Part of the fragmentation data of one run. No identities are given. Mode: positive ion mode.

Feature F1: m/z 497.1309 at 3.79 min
181.049 999
183.052 311
199.061 210
229.067 190
209.149 175
281.078 173
174.048 168
280.285 155
255.134 148
267.141 148

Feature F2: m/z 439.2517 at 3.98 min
233.079 999
439.257 194
358.161 151
366.142 151
244.070 149
251.017 147
437.348 145
311.107 140
245.068 138
265.030 138

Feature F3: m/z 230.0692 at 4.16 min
105.034 999
149.059 632
179.000 282
100.989 167
197.011 161
145.014 156
135.956 154
215.039 145
150.065 135
181.046 126

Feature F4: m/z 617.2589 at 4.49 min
617.257 999
615.257 166
459.190 146
201.039 140
319.263 135
358.146 129
468.411 122
273.120 118
291.963 116
543.352 116

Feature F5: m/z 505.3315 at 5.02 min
505.333 999
267.151 304
268.159 186
183.060 147
261.151 147
367.128 128
139.080 127
263.115 127
147.044 125
179.136 125

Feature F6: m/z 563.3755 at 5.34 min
563.373 999
561.327 146
329.090 140
441.273 140
561.455 140
298.245 138
337.162 138
561.372 130
213.172 122
338.204 118

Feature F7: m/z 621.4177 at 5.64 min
621.415 999
251.149 136
619.349 126
189.107 124
432.799 124
151.077 119
109.066 115
121.028 111
141.089 109
612.763 109

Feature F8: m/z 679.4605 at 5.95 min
679.460 999
191.069 105
433.333 103
184.138 98
128.012 94
247.139 94
406.100 94
184.071 91
466.159 89
357.774 87

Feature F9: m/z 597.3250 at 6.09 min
597.327 999
409.221 270
595.350 156
410.228 151
227.125 133
183.111 117
135.084 95
397.212 92
422.217 85
215.186 84

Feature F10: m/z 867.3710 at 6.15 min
453.165 999
454.173 193
437.191 164
722.675 100
605.580 84
627.186 80
184.076 74
121.098 73
233.064 73
153.031 71

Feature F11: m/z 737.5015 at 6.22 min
737.507 999
439.203 222
438.192 200
437.201 190
641.283 158
97.101 152
603.035 152
363.252 138
249.156 136
539.401 134

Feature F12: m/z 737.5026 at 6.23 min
737.503 999
437.193 328
438.198 233
287.156 205
641.281 150
435.965 130
683.938 126
250.834 118
177.051 109
279.158 109

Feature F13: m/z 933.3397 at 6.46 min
619.226 999
620.229 248
621.219 190
623.245 136
619.315 115
529.974 105
622.218 93
165.131 85
139.115 81
331.156 80

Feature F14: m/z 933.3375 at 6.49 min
619.224 999
620.231 422
621.221 215
618.262 138
493.202 134
617.162 125
569.434 124
335.104 117
311.135 115
527.278 115

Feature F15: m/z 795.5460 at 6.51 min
795.547 999
337.101 199
338.104 178
416.737 172
285.058 137
283.051 129
309.218 129
683.262 123
169.127 121
785.308 119

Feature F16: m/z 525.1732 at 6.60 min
525.174 999
374.063 119
366.870 108
242.276 96
211.082 93
233.074 90
121.102 89
133.065 88
189.012 88
454.194 86

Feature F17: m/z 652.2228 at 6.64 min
337.106 999
338.108 291
263.076 226
119.081 136
131.092 134
89.058 132
467.061 132
189.143 128
339.120 128
135.123 126

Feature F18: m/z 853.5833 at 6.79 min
853.579 999
191.146 140
163.073 129
541.156 125
721.996 120
850.645 118
275.127 116
663.167 114
763.495 114
784.142 114

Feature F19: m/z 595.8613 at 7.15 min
595.855 999
365.131 350
102.069 286
166.093 283
291.225 244
451.229 234
594.290 229
135.082 221
210.119 219
147.080 201

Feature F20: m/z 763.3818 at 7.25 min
365.134 999
421.231 410
366.137 360
184.075 331
437.082 244
483.363 229
436.105 207
435.093 165
474.146 165
422.234 156

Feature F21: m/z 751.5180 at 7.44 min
751.520 999
749.489 190
526.635 165
580.397 135
453.183 133
549.384 133
510.368 131
421.952 122
109.100 116
377.219 116

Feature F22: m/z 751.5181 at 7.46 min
751.514 999
695.443 165
288.197 118
205.121 116
438.954 116
203.147 114
715.368 114
749.422 111
436.231 105
509.227 105

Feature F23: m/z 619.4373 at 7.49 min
619.436 999
163.119 148
336.222 135
527.095 125
274.083 121
317.100 115
159.083 113
600.289 113
264.163 111
378.180 111

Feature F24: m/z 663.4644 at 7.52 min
663.465 999
184.074 310
289.096 145
557.224 127
185.135 120
89.063 115
247.111 109
277.131 109
246.141 106
350.234 106

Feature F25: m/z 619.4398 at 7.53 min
619.441 999
396.944 127
282.312 113
324.978 105
475.992 103
187.150 101
396.294 100
354.316 98
547.902 98
477.991 96

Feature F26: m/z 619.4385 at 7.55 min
619.441 999
407.279 114
453.856 105
501.879 103
163.109 101
164.919 100
605.581 100
509.258 97
274.106 95
260.166 92

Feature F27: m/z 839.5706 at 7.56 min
839.573 999
817.574 154
292.125 119
131.087 113
197.134 110
301.150 110
269.143 107
803.258 107
177.116 103
133.033 102

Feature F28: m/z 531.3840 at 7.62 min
531.387 999
190.051 83
189.110 78
115.024 77
341.245 77
133.968 76
89.005 71
125.056 71
325.264 71
414.240 70

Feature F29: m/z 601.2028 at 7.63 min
601.201 999
233.077 344
149.066 207
382.094 189
381.094 165
177.127 148
289.089 148
322.235 146
234.074 141
479.163 141

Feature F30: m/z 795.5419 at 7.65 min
795.540 999
606.541 102
419.223 45
89.078 44
316.288 44
412.293 44
625.315 43
737.564 41
133.088 40
194.997 40

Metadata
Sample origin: Mus musculus
Instrument: maXis
Genotype: specific pathogen free
Extract: ethanol-water (9:1)
Sex: female
Health: healthy
Method: extraction ethanol-water (9:1); C18 positive ESI
Dataset: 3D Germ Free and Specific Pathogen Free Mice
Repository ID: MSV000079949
